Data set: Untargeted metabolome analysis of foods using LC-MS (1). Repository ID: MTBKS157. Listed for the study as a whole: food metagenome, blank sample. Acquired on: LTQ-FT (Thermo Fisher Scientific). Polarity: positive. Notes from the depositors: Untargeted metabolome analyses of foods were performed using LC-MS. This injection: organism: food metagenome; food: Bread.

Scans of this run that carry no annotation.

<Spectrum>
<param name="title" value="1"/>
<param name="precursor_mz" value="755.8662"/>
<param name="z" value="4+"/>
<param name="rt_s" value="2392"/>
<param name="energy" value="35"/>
<mz>691.387 921.111 921.748 970.865 1927.054 1977.700 1980.801 1984.951</mz>
<intensity>19 100 71 2 7 11 5 15</intensity>
</Spectrum>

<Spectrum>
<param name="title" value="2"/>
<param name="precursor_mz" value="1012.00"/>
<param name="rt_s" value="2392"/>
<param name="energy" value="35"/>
<mz>873.509 881.661 884.473 907.148 909.151 913.447 920.124 930.487 940.498 945.850 970.102 971.323 973.720 977.192 979.043 980.821 982.749 984.999 986.182 987.874 990.308 993.355 994.279 997.467 998.111 998.742 999.991 1000.928</mz>
<intensity>17 15 13 20 12 19 22 15 24 20 13 22 18 100 25 37 32 15 12 12 20 45 28 34 29 27 16 14</intensity>
</Spectrum>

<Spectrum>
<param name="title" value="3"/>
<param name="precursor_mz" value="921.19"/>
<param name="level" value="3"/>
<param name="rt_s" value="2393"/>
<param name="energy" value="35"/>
<mz>814.992 815.834 820.712 832.585 836.890 843.870 847.875 850.788 852.658 853.765 857.280 860.055 870.870 871.756 876.499 877.216 880.120 882.562 886.238 888.525 891.755 892.362 900.346 905.233 906.360 909.262 911.259 911.992</mz>
<intensity>5 7 6 6 6 4 10 6 5 6 6 13 12 6 22 13 14 5 100 14 10 18 21 5 41 18 7 8</intensity>
</Spectrum>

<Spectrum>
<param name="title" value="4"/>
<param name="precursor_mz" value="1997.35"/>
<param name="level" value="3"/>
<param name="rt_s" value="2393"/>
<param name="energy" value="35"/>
<mz>1852.743 1887.965 1898.989 1908.725 1912.348 1921.138 1922.219 1923.008 1931.694 1933.232 1933.991 1949.340 1954.622 1955.778 1958.242 1960.851 1964.177 1968.506 1973.216 1978.641 1981.609 1984.923 1989.462 1991.019 1992.872 1993.647 1994.785 1995.839</mz>
<intensity>3 2 5 2 24 4 2 4 4 2 8 7 3 10 10 7 4 100 3 12 80 3 3 4 3 2 19 16</intensity>
</Spectrum>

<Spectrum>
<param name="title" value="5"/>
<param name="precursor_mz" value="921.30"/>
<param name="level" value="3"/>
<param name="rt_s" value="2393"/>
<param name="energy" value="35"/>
<mz>811.455 815.172 820.762 839.131 841.965 845.288 847.128 853.810 860.266 870.859 872.038 874.236 876.876 877.996 880.131 882.353 883.204 886.240 888.701 891.908 900.263 901.068 903.497 906.069 906.871 909.236 909.903 911.580</mz>
<intensity>5 10 9 4 3 6 4 8 6 5 4 6 34 5 14 4 16 100 8 18 6 15 5 29 21 12 4 9</intensity>
</Spectrum>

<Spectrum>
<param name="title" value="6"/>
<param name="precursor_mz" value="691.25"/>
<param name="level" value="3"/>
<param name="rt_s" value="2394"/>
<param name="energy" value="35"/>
<mz>236.182 582.320 624.702 631.509 650.852 654.283 658.104 658.979 660.303 664.700 675.864 679.971 681.550 683.975</mz>
<intensity>5 5 46 10 17 41 100 2 6 34 26 50 15 16</intensity>
</Spectrum>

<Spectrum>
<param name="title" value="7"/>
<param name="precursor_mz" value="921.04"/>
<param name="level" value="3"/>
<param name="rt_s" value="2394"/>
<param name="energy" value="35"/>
<mz>804.665 811.233 820.842 824.565 836.685 837.385 846.941 849.626 853.661 856.065 859.699 860.912 867.277 868.248 871.185 876.670 880.104 882.513 883.664 884.462 885.958 888.512 891.978 900.142 906.107 908.973 909.645 911.528</mz>
<intensity>6 7 15 12 11 17 8 19 27 18 34 8 16 10 17 41 10 36 8 6 100 10 13 45 30 17 17 16</intensity>
</Spectrum>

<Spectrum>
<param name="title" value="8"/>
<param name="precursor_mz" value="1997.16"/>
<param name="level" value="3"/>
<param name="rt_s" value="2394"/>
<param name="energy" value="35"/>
<mz>921.916 1797.105 1817.921 1832.214 1871.487 1892.257 1894.373 1897.653 1912.918 1932.455 1940.420 1941.290 1945.263 1954.314 1959.128 1962.723 1964.349 1966.990 1972.506 1974.992 1979.352 1980.811 1983.390 1986.836 1987.963 1988.907 1990.687 1992.555</mz>
<intensity>2 3 2 2 4 4 13 3 7 10 11 19 25 4 7 7 28 12 8 10 6 100 4 25 5 40 23 5</intensity>
</Spectrum>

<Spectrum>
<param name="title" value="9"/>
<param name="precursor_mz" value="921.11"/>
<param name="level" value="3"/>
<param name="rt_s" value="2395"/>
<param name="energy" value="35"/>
<mz>820.882 832.464 836.682 837.480 847.699 853.581 857.439 859.773 871.206 876.371 877.031 877.979 880.033 880.850 882.931 886.217 888.641 889.328 892.070 899.884 900.713 901.526 905.641 906.287 907.047 909.239 911.723 912.361</mz>
<intensity>8 6 7 9 7 8 5 6 15 10 20 5 19 6 13 100 7 8 19 6 15 5 5 19 9 23 10 5</intensity>
</Spectrum>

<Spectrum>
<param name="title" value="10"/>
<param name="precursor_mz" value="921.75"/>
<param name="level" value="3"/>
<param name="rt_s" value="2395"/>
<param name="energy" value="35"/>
<mz>811.485 821.038 836.921 853.537 860.128 868.218 870.715 871.615 874.248 877.051 877.870 880.204 880.819 883.029 886.385 887.367 888.937 892.190 892.969 895.155 900.269 900.960 906.499 907.324 909.096 909.876 911.992 912.795</mz>
<intensity>7 11 15 9 14 6 6 13 12 46 14 21 10 13 100 12 7 37 10 6 17 14 24 6 11 14 11 7</intensity>
</Spectrum>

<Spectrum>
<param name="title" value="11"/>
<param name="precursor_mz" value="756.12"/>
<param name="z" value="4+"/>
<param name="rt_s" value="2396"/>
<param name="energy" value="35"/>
<mz>691.086 921.135 1913.540 1960.451 1989.305 1996.185</mz>
<intensity>12 100 8 2 4 11</intensity>
</Spectrum>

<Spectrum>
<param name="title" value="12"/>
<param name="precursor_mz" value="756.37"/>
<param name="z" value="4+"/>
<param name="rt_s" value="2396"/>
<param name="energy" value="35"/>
<mz>691.201 921.287 1876.367 1991.504</mz>
<intensity>15 100 3 6</intensity>
</Spectrum>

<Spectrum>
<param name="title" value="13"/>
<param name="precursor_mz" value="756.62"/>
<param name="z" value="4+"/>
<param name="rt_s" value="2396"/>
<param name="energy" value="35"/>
<mz>691.381 920.723 921.364 970.262 1918.267 1959.059 1964.372</mz>
<intensity>14 5 100 3 13 4 7</intensity>
</Spectrum>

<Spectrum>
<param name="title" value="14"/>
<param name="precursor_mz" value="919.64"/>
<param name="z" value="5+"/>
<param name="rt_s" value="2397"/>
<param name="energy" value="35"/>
<mz>784.520 846.908 868.823 873.719 877.991 886.904 889.042 890.483 891.620 904.823 907.136 965.167 1083.336 1088.093 1145.208 1910.728 1926.006 1928.589 1937.223 1943.053 1946.845 1972.473 1976.191 1981.867 1983.482 1984.602 1986.264 1998.424</mz>
<intensity>12 15 15 17 12 16 17 15 21 49 22 23 40 38 13 15 38 54 35 16 31 59 35 43 100 56 13 50</intensity>
</Spectrum>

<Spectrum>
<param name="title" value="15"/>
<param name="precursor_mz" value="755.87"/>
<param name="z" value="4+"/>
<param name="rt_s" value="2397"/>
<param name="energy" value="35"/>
<mz>536.270 702.685 709.501 710.457 739.002 773.932 811.662 851.414 864.828 911.216 920.894 938.316 1077.867 1577.611 1861.163 1927.451 1952.868 1955.875 1963.830 1965.419 1967.266 1968.198 1980.542 1986.994 1988.353 1990.338 1997.296 1999.482</mz>
<intensity>8 10 10 15 5 17 5 5 8 8 35 7 6 5 28 11 17 10 19 42 100 8 5 85 13 57 15 10</intensity>
</Spectrum>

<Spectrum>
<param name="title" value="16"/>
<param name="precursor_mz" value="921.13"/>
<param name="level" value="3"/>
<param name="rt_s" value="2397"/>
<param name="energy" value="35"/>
<mz>600.440 810.911 820.605 836.831 838.741 839.760 852.639 859.731 871.062 872.294 873.643 874.651 876.548 877.554 880.016 882.884 885.738 886.378 887.642 888.795 892.109 900.091 900.714 905.915 906.650 909.097 911.446 912.048</mz>
<intensity>8 13 13 29 8 9 9 30 35 15 12 8 63 22 34 34 57 100 9 32 46 16 26 18 25 46 10 38</intensity>
</Spectrum>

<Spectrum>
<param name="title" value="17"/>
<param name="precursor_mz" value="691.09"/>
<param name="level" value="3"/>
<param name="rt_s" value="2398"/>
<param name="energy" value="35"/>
<mz>417.893 655.850 657.819 664.100 673.566 679.420 682.128</mz>
<intensity>2 18 100 7 8 11 19</intensity>
</Spectrum>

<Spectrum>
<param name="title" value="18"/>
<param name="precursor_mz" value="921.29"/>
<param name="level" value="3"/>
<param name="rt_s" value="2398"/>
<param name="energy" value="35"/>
<mz>801.936 836.823 838.733 852.685 853.814 859.763 861.134 865.411 868.401 870.600 871.589 876.741 877.401 879.851 880.792 882.992 886.116 886.966 888.516 889.284 892.175 896.929 900.493 906.121 906.815 909.126 909.815 911.790</mz>
<intensity>6 7 6 5 13 13 9 5 5 5 15 17 15 11 8 6 100 7 12 5 17 5 27 9 8 13 6 11</intensity>
</Spectrum>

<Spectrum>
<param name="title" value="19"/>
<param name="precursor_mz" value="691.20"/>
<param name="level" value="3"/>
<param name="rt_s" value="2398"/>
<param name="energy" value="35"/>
<mz>349.846 393.212 516.081 573.486 594.095 624.550 633.416 649.228 658.129 660.542 661.769 662.448 664.706 665.433 673.814 675.662 679.516</mz>
<intensity>8 2 8 7 41 17 40 40 73 100 5 3 68 9 32 37 14</intensity>
</Spectrum>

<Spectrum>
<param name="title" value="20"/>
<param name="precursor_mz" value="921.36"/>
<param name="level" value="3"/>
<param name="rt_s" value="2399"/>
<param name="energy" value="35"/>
<mz>821.030 827.350 828.536 830.886 836.864 844.622 848.203 855.232 859.779 860.732 867.599 872.320 874.889 876.914 877.972 879.983 880.897 883.037 883.887 886.267 887.166 888.915 892.541 894.641 900.272 900.953 906.621 909.197</mz>
<intensity>17 8 8 7 11 6 5 7 13 5 5 9 6 40 14 15 5 9 8 100 11 15 18 8 11 9 20 6</intensity>
</Spectrum>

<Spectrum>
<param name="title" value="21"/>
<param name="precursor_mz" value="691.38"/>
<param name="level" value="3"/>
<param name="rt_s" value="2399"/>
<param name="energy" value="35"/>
<mz>225.291 336.896 565.995 603.870 607.501 621.489 622.799 646.830 650.535 655.006 658.318 659.288 660.380 661.394 665.780 666.974 667.605 669.209 684.406</mz>
<intensity>4 4 5 6 3 17 34 20 50 20 100 8 47 28 24 26 6 20 28</intensity>
</Spectrum>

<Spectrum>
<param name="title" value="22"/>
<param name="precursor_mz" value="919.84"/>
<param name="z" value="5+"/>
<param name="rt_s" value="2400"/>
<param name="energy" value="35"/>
<mz>838.050 870.738 878.123 885.709 965.738 969.798 1006.407 1010.715 1025.081 1042.800 1047.358 1055.846 1076.735 1081.274 1083.619 1084.830 1085.909 1088.065 1090.264 1870.509 1886.658 1904.950 1934.549 1936.608 1948.327 1974.858 1980.416 1985.356</mz>
<intensity>3 3 2 3 3 6 4 9 3 15 19 3 4 3 100 5 2 86 2 2 4 6 2 5 2 9 42 7</intensity>
</Spectrum>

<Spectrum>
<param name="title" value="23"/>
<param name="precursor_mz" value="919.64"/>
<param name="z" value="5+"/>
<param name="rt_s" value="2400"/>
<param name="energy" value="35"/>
<mz>889.528 891.739 897.677 898.561 901.425 965.362 969.654 1005.616 1010.592 1042.694 1047.308 1081.116 1083.529 1087.979 1919.364 1931.060 1951.088 1952.013 1967.214 1968.429 1971.425 1985.745 1995.544</mz>
<intensity>5 3 2 2 3 5 2 2 3 7 6 2 47 39 3 4 8 2 7 3 9 2 100</intensity>
</Spectrum>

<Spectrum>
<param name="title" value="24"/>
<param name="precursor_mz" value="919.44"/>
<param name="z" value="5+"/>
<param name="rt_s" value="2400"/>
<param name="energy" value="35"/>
<mz>879.473 899.145 905.708 969.634 1047.365 1073.387 1080.669 1083.371 1087.726 1264.754 1756.427 1846.511 1896.018 1908.638 1922.247 1922.925 1931.618 1946.213 1958.532 1963.749 1964.993 1969.405 1972.396 1976.525 1983.833 1990.703 1993.264 1995.133</mz>
<intensity>18 28 21 22 27 19 19 78 55 23 44 19 40 38 41 79 79 100 86 30 56 62 82 25 22 63 85 75</intensity>
</Spectrum>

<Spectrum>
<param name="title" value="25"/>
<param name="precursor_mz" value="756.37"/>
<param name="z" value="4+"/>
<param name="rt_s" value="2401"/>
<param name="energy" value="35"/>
<mz>691.149 921.288 970.413 1930.084 1956.226 1992.328 1998.138</mz>
<intensity>11 100 2 2 3 4 2</intensity>
</Spectrum>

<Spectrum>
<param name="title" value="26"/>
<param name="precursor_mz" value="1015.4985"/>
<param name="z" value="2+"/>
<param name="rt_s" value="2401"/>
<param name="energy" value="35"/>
<mz>896.634 901.402 1000.403 1039.195 1259.275 1375.787 1472.710 1786.197 1791.184 1801.687 1833.254 1871.013 1909.762 1924.698 1945.691 1957.831 1959.215 1960.024 1964.830 1966.447 1969.028 1978.765 1986.396 1987.163 1988.940 1990.496 1997.350 1997.951</mz>
<intensity>9 17 11 9 8 10 9 15 28 28 12 27 16 19 14 25 14 30 24 16 37 37 36 100 68 22 40 18</intensity>
</Spectrum>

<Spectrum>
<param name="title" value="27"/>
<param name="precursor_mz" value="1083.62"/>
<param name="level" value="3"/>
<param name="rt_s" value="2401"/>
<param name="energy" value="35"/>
<mz>310.802 508.783 579.173 605.509 612.304 684.321 685.287 969.353 970.619 978.436 983.640 998.630 1002.988 1006.580 1022.440 1026.141 1027.688 1030.007 1033.661 1043.063 1043.721 1046.521 1051.650 1054.314 1055.249 1059.343 1061.445 1062.437</mz>
<intensity>24 9 6 17 11 5 7 49 21 100 4 48 77 58 6 9 61 29 12 19 4 46 8 65 38 42 4 6</intensity>
</Spectrum>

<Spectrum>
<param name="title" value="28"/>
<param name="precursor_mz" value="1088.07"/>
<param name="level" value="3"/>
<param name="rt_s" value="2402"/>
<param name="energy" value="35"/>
<mz>468.076 503.040 539.206 807.193 978.452 993.581 998.317 1000.422 1001.594 1002.755 1020.760 1022.789 1027.949 1029.203 1041.206 1042.558 1049.259 1051.628 1055.679 1058.788 1059.447 1063.658 1064.513 1067.084</mz>
<intensity>7 2 5 6 6 15 42 6 7 100 12 4 34 2 14 22 14 10 15 31 9 16 36 4</intensity>
</Spectrum>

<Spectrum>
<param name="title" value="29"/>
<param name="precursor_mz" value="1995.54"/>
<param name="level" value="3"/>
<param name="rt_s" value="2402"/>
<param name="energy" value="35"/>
<mz>1648.381 1753.785 1788.679 1840.962 1858.696 1871.172 1880.341 1905.309 1930.860 1938.811 1941.237 1941.922 1947.301 1947.994 1959.964 1965.433 1969.133 1972.133 1975.343 1975.960 1981.802 1985.794 1990.888 1992.600</mz>
<intensity>3 17 3 3 5 4 24 9 16 3 100 4 4 3 2 3 50 74 12 2 3 36 3 8</intensity>
</Spectrum>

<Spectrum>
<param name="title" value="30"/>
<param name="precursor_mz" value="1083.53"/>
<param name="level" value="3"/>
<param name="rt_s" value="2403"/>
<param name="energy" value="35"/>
<mz>675.158 857.715 971.787</mz>
<intensity>100 36 87</intensity>
</Spectrum>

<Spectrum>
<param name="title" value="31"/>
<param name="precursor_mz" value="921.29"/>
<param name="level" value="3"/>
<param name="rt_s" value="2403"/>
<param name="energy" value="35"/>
<mz>704.545 726.591 787.593 788.704 806.384 837.263 863.095 865.769 870.897 871.544 874.189 876.937 880.829 882.463 883.644 886.016 887.030 888.678 892.076 894.527 900.297 901.052 903.576 906.310 906.968 909.430 911.113 911.892</mz>
<intensity>7 8 5 6 9 9 8 9 6 11 6 25 10 9 9 100 7 33 31 11 15 13 13 29 7 18 8 7</intensity>
</Spectrum>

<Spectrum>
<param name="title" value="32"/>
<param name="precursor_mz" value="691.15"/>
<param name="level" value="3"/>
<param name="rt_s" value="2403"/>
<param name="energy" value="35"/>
<mz>301.723 643.726 658.001 663.455 665.000 667.491 673.264</mz>
<intensity>4 23 100 21 95 5 26</intensity>
</Spectrum>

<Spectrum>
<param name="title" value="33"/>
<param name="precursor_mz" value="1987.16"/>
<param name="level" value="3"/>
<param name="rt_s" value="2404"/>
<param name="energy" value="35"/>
<mz>1903.912 1918.811 1922.813 1927.699 1935.269 1946.590 1951.468 1956.397 1961.950 1968.635 1971.029 1973.968 1975.133 1975.872 1978.378 1984.446</mz>
<intensity>3 4 2 3 26 4 7 4 2 4 100 4 4 2 2 10</intensity>
</Spectrum>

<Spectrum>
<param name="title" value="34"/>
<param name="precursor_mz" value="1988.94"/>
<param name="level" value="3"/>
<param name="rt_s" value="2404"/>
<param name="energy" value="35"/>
<mz>1757.154 1899.135 1901.617 1909.338 1910.105 1914.274 1917.631 1933.855 1935.966 1939.217 1946.047 1946.953 1950.006 1952.869 1956.522 1958.791 1959.917 1960.745 1967.750 1968.807 1969.507 1970.276 1975.115 1977.425 1980.371 1982.412 1983.101 1987.407</mz>
<intensity>4 11 6 23 19 64 16 15 18 32 4 5 4 4 13 3 100 39 14 31 6 14 4 5 65 7 25 19</intensity>
</Spectrum>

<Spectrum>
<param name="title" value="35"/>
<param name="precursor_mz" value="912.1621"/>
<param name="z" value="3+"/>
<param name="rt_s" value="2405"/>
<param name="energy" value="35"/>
<mz>551.492 836.223 857.756 859.463 879.679 889.616 891.476 900.293 985.718 1017.609 1092.377 1204.102 1245.219 1253.822 1254.825 1489.664 1874.146 1875.340 1918.598 1936.107 1951.612 1953.584 1954.195 1963.162 1971.190 1975.470 1988.748 1991.239</mz>
<intensity>4 14 3 9 3 4 5 4 3 12 6 4 5 100 3 3 8 9 6 3 5 7 7 10 24 4 14 3</intensity>
</Spectrum>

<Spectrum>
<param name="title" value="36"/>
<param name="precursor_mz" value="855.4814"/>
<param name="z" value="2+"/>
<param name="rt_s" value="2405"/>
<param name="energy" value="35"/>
<mz>639.948 671.489 703.972 712.978 713.593 717.093 725.968 764.529 768.507 769.496 773.457 782.719 783.663 785.492 794.907 802.068 827.071 832.438 837.057 837.838 955.630 1039.531 1056.664 1078.713 1113.654 1214.770 1363.679 1424.834</mz>
<intensity>5 20 14 100 12 24 12 18 6 12 59 8 5 22 7 23 7 6 10 9 6 11 8 6 9 13 7 13</intensity>
</Spectrum>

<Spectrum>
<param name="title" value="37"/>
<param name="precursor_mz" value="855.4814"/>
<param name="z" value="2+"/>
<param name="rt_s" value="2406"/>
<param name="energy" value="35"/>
<mz>666.558 671.486 704.247 713.165 714.170 717.114 726.182 745.644 764.807 768.463 769.296 773.624 782.350 783.266 785.372 801.956 802.737 828.682 837.498 907.817 955.403 1003.539 1021.777 1113.599 1214.666 1364.821 1424.925 1426.140</mz>
<intensity>4 10 17 100 7 17 6 6 13 5 8 55 6 5 10 10 6 4 8 4 5 6 4 8 6 5 11 5</intensity>
</Spectrum>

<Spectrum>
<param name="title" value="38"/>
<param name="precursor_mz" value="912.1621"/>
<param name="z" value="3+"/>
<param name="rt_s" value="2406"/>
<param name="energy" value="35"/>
<mz>836.408 859.334 860.859 873.933 1017.666 1027.557 1045.650 1245.048 1250.578 1253.612 1870.970 1893.942 1933.418 1936.903 1937.964 1949.455 1958.084 1958.735 1963.912 1969.990 1974.531 1976.620 1981.502 1983.178 1988.426 1989.818 1991.307 1997.182</mz>
<intensity>4 3 5 4 4 4 4 3 3 55 14 19 3 3 16 10 4 79 100 43 18 23 10 47 3 76 3 15</intensity>
</Spectrum>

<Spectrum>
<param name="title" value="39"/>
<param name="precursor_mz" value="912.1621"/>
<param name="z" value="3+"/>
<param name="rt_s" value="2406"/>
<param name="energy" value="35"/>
<mz>551.357 836.367 859.573 885.623 899.320 963.335 1017.625 1018.698 1092.902 1204.454 1253.958 1254.991 1489.615 1907.822 1921.244 1930.583 1939.095 1969.830 1975.869 1988.839</mz>
<intensity>2 15 4 3 2 3 7 2 6 3 100 3 2 8 2 16 3 11 2 4</intensity>
</Spectrum>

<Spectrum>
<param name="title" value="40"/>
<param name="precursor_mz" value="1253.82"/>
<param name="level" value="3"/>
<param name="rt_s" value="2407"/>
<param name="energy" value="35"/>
<mz>569.458 789.508 806.464 914.115 928.268 936.505 1041.426 1043.094 1058.480 1069.366 1075.512 1088.852 1093.502 1099.920 1106.235 1118.821 1132.708 1141.274 1147.385 1155.552 1156.167 1189.472 1190.143 1204.418 1230.788 1236.085 1236.694 1239.776</mz>
<intensity>17 25 23 12 12 23 18 10 10 16 19 11 12 17 30 13 81 100 49 42 19 22 18 13 11 56 18 32</intensity>
</Spectrum>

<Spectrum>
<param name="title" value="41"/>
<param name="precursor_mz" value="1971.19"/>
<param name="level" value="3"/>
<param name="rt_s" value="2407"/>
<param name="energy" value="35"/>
<mz>1764.118 1787.328 1828.810 1857.307 1873.526 1874.403 1882.265 1883.063 1900.874 1905.938 1908.727 1915.918 1918.512 1920.430 1922.059 1926.208 1927.922 1941.817 1942.721 1944.116 1947.849 1948.522 1949.953 1951.088 1963.688 1965.304</mz>
<intensity>5 8 3 11 13 3 11 3 7 2 44 3 27 11 60 12 3 5 38 34 6 6 40 6 100 46</intensity>
</Spectrum>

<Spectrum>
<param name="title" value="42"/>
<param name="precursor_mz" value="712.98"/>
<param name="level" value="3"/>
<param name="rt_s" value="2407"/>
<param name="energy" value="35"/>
<mz>465.124 469.157 470.211 503.448 509.468 527.178 539.853 574.245 575.003 583.156 599.388 607.920 616.987 621.804 622.510 626.036 630.980 640.070 646.393 650.619 654.445 668.280 669.256 671.449 691.276 695.229 696.189 704.006</mz>
<intensity>6 11 7 14 17 8 8 8 22 12 15 28 40 38 11 70 100 61 6 6 15 14 10 38 6 5 8 28</intensity>
</Spectrum>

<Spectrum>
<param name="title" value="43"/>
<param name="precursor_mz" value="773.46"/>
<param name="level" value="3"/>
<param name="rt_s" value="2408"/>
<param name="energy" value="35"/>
<mz>406.646 423.511 447.149 468.599 478.360 565.270 602.794 604.508 608.929 622.267 666.466 667.218 668.261 672.207 675.382 681.201 683.411 709.019 716.926 737.176 738.194 742.823 751.622 753.641 759.419 761.494 762.196</mz>
<intensity>7 4 4 3 11 4 8 6 9 28 20 4 17 12 16 11 8 12 100 11 20 22 16 6 38 16 3</intensity>
</Spectrum>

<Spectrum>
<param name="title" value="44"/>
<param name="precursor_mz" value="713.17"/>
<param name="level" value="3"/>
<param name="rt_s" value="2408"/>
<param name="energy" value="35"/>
<mz>312.289 325.029 494.346 509.334 525.651 533.437 539.829 574.534 575.152 583.776 595.399 613.456 617.025 622.428 626.097 626.774 631.106 639.898 659.431 668.534 671.507 672.339 677.706 691.043 692.444 695.192 696.098 704.177</mz>
<intensity>9 9 9 6 12 7 8 26 13 10 10 7 9 36 67 8 68 52 31 18 55 6 15 8 5 23 10 100</intensity>
</Spectrum>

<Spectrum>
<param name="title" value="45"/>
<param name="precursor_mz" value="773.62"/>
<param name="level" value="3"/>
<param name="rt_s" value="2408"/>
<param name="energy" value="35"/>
<mz>371.389 463.712 468.520 498.698 561.424 588.339 618.263 638.191 640.007 654.277 666.805 668.552 675.626 679.711 680.636 696.903 707.969 708.676 717.093 717.763 719.939 721.661 729.282 736.399 749.535 756.295 760.028 764.617</mz>
<intensity>6 24 12 21 6 6 6 14 39 15 63 28 15 26 28 9 53 6 100 14 9 5 39 29 10 16 34 26</intensity>
</Spectrum>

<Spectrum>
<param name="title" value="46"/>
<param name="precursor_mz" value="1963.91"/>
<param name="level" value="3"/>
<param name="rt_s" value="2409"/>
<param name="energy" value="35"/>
<mz>1777.606 1815.511 1833.678 1866.833 1875.613 1908.448 1928.611 1932.963 1937.329 1947.173 1952.793 1958.919</mz>
<intensity>5 3 11 25 9 20 48 4 4 100 3 4</intensity>
</Spectrum>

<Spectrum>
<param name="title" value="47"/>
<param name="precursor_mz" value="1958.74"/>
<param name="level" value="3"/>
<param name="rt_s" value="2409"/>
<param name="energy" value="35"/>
<mz>1747.391 1855.822 1896.351 1903.990 1905.720 1913.670 1922.800 1929.567 1937.381 1938.883 1940.954 1945.161 1949.236 1951.863 1956.013</mz>
<intensity>3 7 3 4 2 6 2 13 4 100 4 10 4 8 4</intensity>
</Spectrum>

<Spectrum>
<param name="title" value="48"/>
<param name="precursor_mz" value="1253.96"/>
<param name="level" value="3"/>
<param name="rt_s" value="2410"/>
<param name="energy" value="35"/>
<mz>581.688 638.740 837.781 889.811 901.819 919.133 919.881 994.000 1002.578 1003.813 1017.818 1020.590 1035.131 1040.544 1066.714 1076.140 1084.338 1106.285 1114.616 1132.691 1146.866 1147.527 1155.698 1202.269 1204.210 1227.486 1228.295 1236.291</mz>
<intensity>17 16 21 14 15 16 20 19 22 15 19 22 17 16 14 14 37 17 20 37 34 20 54 14 49 25 14 100</intensity>
</Spectrum>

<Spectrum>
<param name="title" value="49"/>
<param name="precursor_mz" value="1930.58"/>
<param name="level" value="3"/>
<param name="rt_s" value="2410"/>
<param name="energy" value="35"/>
<mz>1711.486 1741.680 1791.543 1797.865 1817.603 1822.328 1835.642 1836.670 1843.132 1843.815 1844.613 1849.426 1857.217 1860.850 1863.120 1865.937 1875.169 1877.724 1897.759 1900.772 1904.881 1909.573 1915.422 1916.288 1921.494 1922.419 1927.063 1928.171</mz>
<intensity>2 5 3 9 12 5 18 6 20 2 5 2 5 8 48 3 6 5 100 64 7 2 2 5 21 3 9 3</intensity>
</Spectrum>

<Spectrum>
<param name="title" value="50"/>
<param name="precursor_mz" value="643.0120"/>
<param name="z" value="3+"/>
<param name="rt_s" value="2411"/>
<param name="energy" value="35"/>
<mz>275.115 292.154 349.355 546.026 579.016 583.417 625.932 629.688 631.624 632.230 633.284 635.562 685.025 710.438 722.097 781.054 789.944 790.652 809.865 810.790 818.502 819.184 820.675 822.233 1884.931 1912.647 1926.835 1929.402</mz>
<intensity>4 7 3 4 2 2 4 2 42 10 3 8 5 2 3 2 8 8 2 6 81 100 2 2 7 3 3 2</intensity>
</Spectrum>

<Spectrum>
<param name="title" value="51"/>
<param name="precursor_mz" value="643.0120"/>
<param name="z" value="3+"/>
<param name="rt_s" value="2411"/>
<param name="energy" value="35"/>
<mz>292.120 578.881 586.310 620.576 624.644 631.597 633.404 635.600 684.908 721.947 781.156 790.286 810.440 818.736 819.812</mz>
<intensity>5 2 3 3 2 22 4 3 2 3 5 12 3 100 4</intensity>
</Spectrum>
